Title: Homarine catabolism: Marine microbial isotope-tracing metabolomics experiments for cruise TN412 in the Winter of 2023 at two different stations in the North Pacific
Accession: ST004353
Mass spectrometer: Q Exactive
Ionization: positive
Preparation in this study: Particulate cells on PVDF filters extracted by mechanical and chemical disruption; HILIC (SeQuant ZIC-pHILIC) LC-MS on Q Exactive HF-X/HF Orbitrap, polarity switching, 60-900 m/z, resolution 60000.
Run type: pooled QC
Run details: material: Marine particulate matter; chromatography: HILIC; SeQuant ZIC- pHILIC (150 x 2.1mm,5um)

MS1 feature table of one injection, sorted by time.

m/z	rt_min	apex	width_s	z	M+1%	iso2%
168.090	11.14	1.9e5	10	-	-	-
164.960	11.14	1.7e5	44	-	-	-
156.984	11.14	1.4e5	55	-	-	-
604.065	11.14	1.3e5	18	-	-	-
365.550	11.14	1.1e5	18	-	-	-
192.123	11.14	1.1e5	11	-	-	-
104.074	11.14	9.0e4	8	-	-	-
162.076	11.14	7.3e4	11	-	-	-
97.089	11.14	6.9e4	44	-	-	-
230.047	11.14	5.7e4	18	-	-	-
710.570	11.14	4.8e4	13	-	-	-
661.061	11.14	4.4e4	15	-	-	-
122.085	11.14	4.0e4	8	-	-	-
171.994	11.14	3.8e4	19	-	-	-
720.020	11.16	4.1e4	54	-	-	-
109.076	11.16	3.5e4	11	-	-	-
97.076	11.18	2.9e5	4	-	-	-
110.072	11.18	1.9e5	4	-	-	-
122.071	11.18	1.4e5	4	-	-	-
95.061	11.18	9.7e4	6	-	-	-
85.077	11.18	7.0e4	10	-	-	-
168.096	11.18	6.8e4	8	-	-	-
167.087	11.18	4.9e4	10	-	-	-
166.098	11.18	3.7e4	10	-	-	-
873.573	11.18	3.6e4	21	-	-	-
143.030	11.18	3.4e4	8	-	-	-
140.082	11.19	2.1e5	8	-	-	-
876.070	11.19	1.2e5	20	1	67	-
136.087	11.19	1.2e5	9	-	-	-
151.098	11.19	9.8e4	5	-	-	-
167.093	11.19	9.5e4	8	-	-	-
149.082	11.19	9.0e4	7	-	-	-
364.552	11.19	8.8e4	19	-	-	-
708.074	11.19	8.1e4	19	-	-	-
152.082	11.19	7.6e4	6	-	-	-
151.083	11.19	7.4e4	9	-	-	-
111.092	11.19	6.3e4	8	-	-	-
554.556	11.19	6.3e4	20	-	-	-
168.961	11.19	5.2e4	15	-	-	-
60.058	11.19	4.7e4	28	-	-	-
716.026	11.19	4.2e4	20	-	-	-
101.035	11.19	3.7e4	9	-	-	-
718.023	11.19	3.6e4	51	-	-	-
112.421	11.19	3.3e4	27	-	-	-
474.552	11.21	7.8e4	10	1	44	-
443.058	11.21	7.1e4	11	-	-	-
219.960	11.21	4.2e4	25	-	-	-
874.571	11.21	4.1e4	12	-	-	-
741.565	11.21	3.7e4	13	-	-	-
82.066	11.21	3.4e4	20	-	-	-
714.565	11.22	8.9e4	11	-	-	-
313.546	11.22	6.9e4	17	-	-	-
172.007	11.22	4.7e4	39	-	-	-
580.559	11.22	3.4e4	10	-	-	-
170.994	11.24	2.6e5	50	-	-	-
874.073	11.24	2.5e5	16	1	80	-
872.077	11.24	2.0e5	20	-	-	-
395.047	11.24	1.9e5	25	-	-	-
603.066	11.24	1.5e5	23	-	-	-
312.547	11.24	1.0e5	17	-	-	-
195.069	11.24	9.8e4	11	-	-	-
71.038	11.24	8.7e4	21	-	-	-
452.045	11.24	7.0e4	24	-	-	-
738.569	11.24	5.8e4	9	1	66	103
548.066	11.24	4.6e4	25	-	-	-
666.055	11.24	4.1e4	16	-	-	-
215.088	11.24	3.4e4	10	-	-	-
577.564	11.24	3.2e4	9	-	-	-
550.063	11.25	3.5e5	20	-	-	-
442.060	11.25	3.3e5	23	-	-	-
605.063	11.25	3.2e5	20	1	56	97
287.044	11.25	3.1e5	25	-	-	-
450.048	11.25	2.5e5	23	-	-	-
658.067	11.25	2.2e5	21	1	14	103
495.063	11.25	2.1e5	22	-	-	-
172.991	11.25	2.0e5	48	-	-	-
181.038	11.25	2.0e5	26	-	-	-
166.957	11.25	2.0e5	39	-	-	-
662.061	11.25	1.9e5	18	-	-	-
339.048	11.25	1.8e5	18	-	-	-
389.056	11.25	1.7e5	23	-	-	-
656.070	11.25	1.4e5	21	-	-	-
871.078	11.25	1.3e5	18	-	-	-
420.550	11.25	1.3e5	15	-	-	-
311.548	11.25	1.1e5	11	-	-	-
289.041	11.25	1.0e5	21	-	-	-
392.051	11.25	1.0e5	16	-	-	-
505.048	11.25	1.0e5	19	-	-	-
712.567	11.25	1.0e5	16	-	-	-
344.041	11.25	9.8e4	24	-	-	-
341.045	11.25	9.3e4	24	-	-	-
471.557	11.25	9.1e4	11	-	-	-
713.566	11.25	9.0e4	21	-	-	-
551.561	11.25	7.5e4	15	-	-	-
870.079	11.25	7.2e4	21	-	-	-
310.550	11.25	6.7e4	18	-	-	-
470.558	11.25	6.5e4	10	-	-	-
555.555	11.25	6.4e4	9	-	-	-
128.983	11.25	6.3e4	21	-	-	-
449.049	11.25	6.2e4	15	-	-	-
878.066	11.25	5.7e4	17	-	-	-
502.051	11.25	5.6e4	9	-	-	-
191.074	11.25	5.5e4	15	-	-	-
88.064	11.25	5.5e4	22	-	-	-
367.547	11.25	5.4e4	10	-	-	-
363.553	11.25	5.3e4	13	-	-	-
654.073	11.25	4.9e4	17	-	-	-
130.980	11.25	4.8e4	36	-	-	-
253.141	11.25	4.6e4	18	-	-	-
601.069	11.25	4.4e4	10	-	-	-
579.560	11.25	4.3e4	16	-	-	-
578.560	11.25	4.3e4	7	-	-	-
368.546	11.25	3.5e4	6	-	-	-
503.051	11.27	2.9e5	23	-	-	-
283.050	11.27	2.9e5	23	-	-	-
873.075	11.27	2.2e5	18	-	-	-
418.553	11.27	1.9e5	17	-	-	-
609.057	11.27	1.7e5	24	1	26	-
419.552	11.27	1.5e5	22	-	-	-
417.555	11.27	1.5e5	19	-	-	-
608.059	11.27	1.2e5	21	-	-	-
549.064	11.27	1.1e5	20	-	-	-
337.051	11.27	9.9e4	17	-	-	-
366.549	11.27	9.7e4	15	-	-	-
473.554	11.27	9.2e4	10	-	-	-
552.559	11.27	9.2e4	16	-	-	-
711.569	11.27	8.7e4	10	-	-	-
553.558	11.27	8.2e4	12	-	-	-
397.045	11.27	7.9e4	15	-	-	-
716.561	11.27	5.0e4	14	-	-	-
73.035	11.27	4.1e4	9	-	-	-
90.061	11.27	3.7e4	7	-	-	-
422.547	11.27	3.5e4	8	-	-	-
170.958	11.27	3.3e4	38	-	-	-
198.004	11.29	2.1e5	39	-	-	-
447.051	11.29	1.6e5	20	-	-	-
207.983	11.29	9.0e4	23	-	-	-
168.954	11.29	8.4e4	44	-	-	-
232.044	11.29	7.1e4	23	-	-	-
170.010	11.29	5.7e4	33	-	-	-
209.981	11.29	4.0e4	21	-	-	-
82.538	11.32	2.8e5	66	-	-	-
156.978	11.32	1.6e5	49	-	-	-
94.546	11.32	1.4e5	35	-	-	-
347.145	11.32	9.1e4	14	-	-	-
181.986	11.32	8.2e4	40	-	-	-
174.988	11.32	6.0e4	43	-	-	-
184.968	11.32	4.1e4	9	-	-	-
130.086	11.32	4.1e4	19	-	-	-
761.026	11.32	3.9e4	11	-	-	-
199.180	11.32	3.3e4	26	-	-	-
182.970	11.32	3.2e4	51	-	-	-
182.067	11.33	4.3e4	7	-	-	-
95.546	11.33	3.2e4	6	-	-	-
153.984	11.35	1.1e5	5	-	-	-
115.958	11.35	8.4e4	26	-	-	-
158.981	11.35	5.9e4	23	-	-	-
83.038	11.35	4.9e4	19	-	-	-
161.092	11.37	6.6e4	11	-	-	-
159.017	11.38	3.1e5	24	1	10	46
289.929	11.38	2.3e5	6	1	28	71
99.980	11.38	1.6e5	12	-	-	-
142.007	11.38	1.1e5	31	-	-	-
101.978	11.38	6.5e4	11	-	-	-
198.010	11.38	6.2e4	47	-	-	-
180.105	11.38	5.9e4	9	-	-	-
186.028	11.38	5.9e4	14	-	-	-
293.924	11.38	4.6e4	4	-	-	-
176.092	11.40	3.2e5	10	1	17	13
120.066	11.40	2.0e5	9	-	-	-
287.932	11.40	1.6e5	7	1	20	-
117.991	11.40	8.8e4	9	-	-	-
95.050	11.40	8.5e4	11	-	-	-
294.885	11.40	6.9e4	5	-	-	-
265.930	11.40	6.6e4	4	-	-	-
198.965	11.40	5.0e4	6	-	-	-
296.882	11.40	4.6e4	5	-	-	-
145.001	11.40	4.4e4	9	-	-	-
119.988	11.40	3.6e4	12	-	-	-
157.938	11.40	3.6e4	9	-	-	-
181.109	11.41	3.0e5	10	-	-	-
256.987	11.41	9.5e4	4	-	-	-
257.989	11.41	8.0e4	4	-	-	-
218.960	11.41	8.0e4	6	-	-	-
258.984	11.41	5.8e4	3	-	-	-
242.987	11.41	5.4e4	5	-	-	-
157.970	11.41	4.9e4	6	-	-	-
192.087	11.41	4.9e4	7	-	-	-
250.129	11.41	4.3e4	9	-	-	-
179.102	11.41	3.7e4	9	-	-	-
101.035	11.41	3.5e4	11	-	-	-
161.063	11.41	3.4e4	9	-	-	-
202.992	11.41	3.3e4	4	-	-	-
190.107	11.43	2.6e5	19	1	11	-
198.997	11.43	2.5e5	6	-	-	-
97.077	11.43	2.5e5	5	-	-	-
140.082	11.43	2.4e5	5	-	-	-
137.082	11.43	2.4e5	5	-	-	-
110.072	11.43	2.4e5	5	-	-	-
122.072	11.43	2.3e5	5	-	-	-
